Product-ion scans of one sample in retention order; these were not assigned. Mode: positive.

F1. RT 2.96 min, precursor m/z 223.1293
123.0769	107
128.0581	79
129.0237	92
149.0969	79
160.0759	229
161.1417	86
163.1158	113
201.0724	82
214.1197	131
223.1280	999

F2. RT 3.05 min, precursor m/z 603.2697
209.0477	162
227.0578	312
228.0586	44
245.0682	350
246.0696	48
263.0790	137
415.1624	999
416.1662	191
433.1748	40

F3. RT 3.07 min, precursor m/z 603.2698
209.0464	342
227.0576	342
228.0615	103
245.0682	366
263.0772	149
307.1514	117
365.1366	102
415.1615	999
416.1651	175
508.1795	69

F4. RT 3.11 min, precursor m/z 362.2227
105.0323	421
133.0843	261
155.0949	194
163.0741	999
164.0764	149
177.1112	356
199.1219	149
221.1382	133
343.1436	117
362.2240	223

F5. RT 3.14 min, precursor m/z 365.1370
91.0546	27
107.0471	27
123.0438	45
214.1130	29
243.0980	83
248.1370	60
250.1032	28
311.1194	28
345.1981	28
365.1342	999

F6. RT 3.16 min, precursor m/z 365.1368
121.0644	28
149.0212	35
165.0440	41
167.0657	31
205.0870	28
217.0437	28
248.1385	83
249.1461	49
363.1732	77
365.1354	999

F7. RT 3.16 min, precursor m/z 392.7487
133.0833	253
177.1104	276
210.1139	373
221.1338	298
251.0456	253
287.1740	269
384.2335	999
384.7365	730
391.2058	246
392.7448	558

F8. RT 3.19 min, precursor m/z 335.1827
149.0560	81
150.0630	136
151.0665	66
175.1188	53
193.0606	51
204.1116	102
331.2158	51
333.1624	57
333.2012	81
335.1817	999

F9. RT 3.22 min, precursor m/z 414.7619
133.0861	43
167.0683	37
205.1297	50
233.0767	999
234.0796	141
254.1366	43
265.1624	42
406.2481	65
406.7464	57
414.7616	83

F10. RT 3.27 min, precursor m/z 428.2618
133.0847	597
155.0976	123
177.1113	800
199.1227	385
221.1370	623
243.1507	380
265.1638	342
287.1777	176
406.2424	125
428.2610	999

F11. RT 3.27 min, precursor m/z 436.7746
133.0849	417
177.1097	273
199.1219	256
221.1376	261
243.1482	173
254.1392	154
428.2580	585
428.7626	534
435.2267	239
436.7734	999

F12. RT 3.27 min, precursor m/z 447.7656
254.1397	198
428.2643	278
436.7724	787
437.2702	389
439.2494	879
439.7529	346
440.2524	229
445.2873	198
445.7857	250
447.7638	999

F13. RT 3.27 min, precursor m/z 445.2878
133.0859	308
167.1091	161
233.0743	299
428.2583	291
436.7732	770
437.2752	418
439.2493	999
439.7569	248
440.2546	209
445.2874	469

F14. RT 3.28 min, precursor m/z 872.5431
94.0748	126
133.0981	179
262.1524	113
266.1847	140
321.1549	118
405.1819	166
630.1946	118
856.5186	131
859.6884	118
872.5372	999

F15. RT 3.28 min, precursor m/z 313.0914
105.0320	287
125.0909	68
149.0583	999
151.0356	85
177.0900	64
267.1701	78
279.1395	68
279.1635	76
311.1442	153
311.1769	72

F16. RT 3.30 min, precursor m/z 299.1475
105.0321	135
139.0740	108
171.0826	79
177.0898	382
207.1013	84
223.1300	117
224.1392	79
247.1638	107
283.1564	164
299.1433	999

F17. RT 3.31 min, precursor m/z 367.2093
195.0997	85
222.1234	70
251.1245	275
252.1287	79
291.1519	63
309.1647	148
365.1339	999
365.1918	232
365.2363	78
367.2061	748

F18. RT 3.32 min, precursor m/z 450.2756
123.0450	174
133.0853	404
155.0985	202
177.1125	725
181.0456	163
199.1241	377
221.1392	503
243.1490	329
265.1647	266
450.2717	999

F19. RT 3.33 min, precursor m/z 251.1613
109.0995	76
127.0723	80
144.0691	80
147.0434	83
183.1032	76
189.1243	76
195.0984	80
233.1425	76
249.1393	83
251.1597	999

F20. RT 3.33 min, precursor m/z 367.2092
121.0604	53
195.0964	77
251.1240	343
252.1283	79
291.1583	65
309.1664	206
349.1925	61
365.1334	999
365.1924	360
367.2067	869

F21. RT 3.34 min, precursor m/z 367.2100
155.1019	46
243.0913	58
251.1239	207
252.1287	61
293.1310	51
309.1658	139
350.2274	49
365.1344	999
365.1919	337
367.2072	585

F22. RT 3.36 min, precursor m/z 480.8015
133.0840	265
177.1109	126
221.1353	109
243.1497	119
276.1518	98
398.2399	100
436.7813	116
472.2864	342
472.7835	112
480.7990	999

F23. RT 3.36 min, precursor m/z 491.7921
267.1542	160
472.2840	310
480.7986	600
481.2972	377
481.8019	156
483.2745	381
483.7769	397
489.3117	306
489.8122	407
491.7882	999

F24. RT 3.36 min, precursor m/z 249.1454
84.9346	42
110.0339	46
123.0746	44
145.0588	42
161.0949	44
184.0811	47
191.0575	44
204.0888	44
233.1546	61
249.1452	999

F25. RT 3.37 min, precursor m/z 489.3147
89.0585	200
133.0828	178
177.1129	204
472.2854	382
480.7979	500
481.2992	491
483.2765	643
483.7759	530
486.2760	182
489.3102	999

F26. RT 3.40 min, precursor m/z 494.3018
124.0797	146
133.0853	459
177.1091	402
199.1250	402
221.1377	388
243.1492	488
265.1631	318
309.1900	209
450.2690	156
494.2970	999

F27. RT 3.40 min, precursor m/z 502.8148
133.0839	273
177.1122	122
221.1370	131
254.1406	234
265.1605	162
276.1549	153
405.2145	162
494.2980	217
494.7994	173
502.8127	999

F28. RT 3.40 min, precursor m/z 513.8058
133.0854	120
502.8106	287
503.3172	224
503.8187	80
505.2902	318
505.7958	221
506.2931	77
511.3243	516
511.8260	258
513.8033	999

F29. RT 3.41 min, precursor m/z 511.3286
133.0827	205
267.1590	99
502.8153	643
503.3145	273
503.8223	95
505.2960	232
505.7906	165
506.7980	95
509.2670	91
511.3244	999

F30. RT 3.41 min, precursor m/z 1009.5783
215.1148	61
323.2425	61
337.1069	84
544.0729	61
693.2029	78
693.2171	102
694.2181	67
1005.6219	108
1006.6160	125
1009.5731	999

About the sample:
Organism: Homo sapiens
Mass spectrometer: maXis
Material: skin swab
Data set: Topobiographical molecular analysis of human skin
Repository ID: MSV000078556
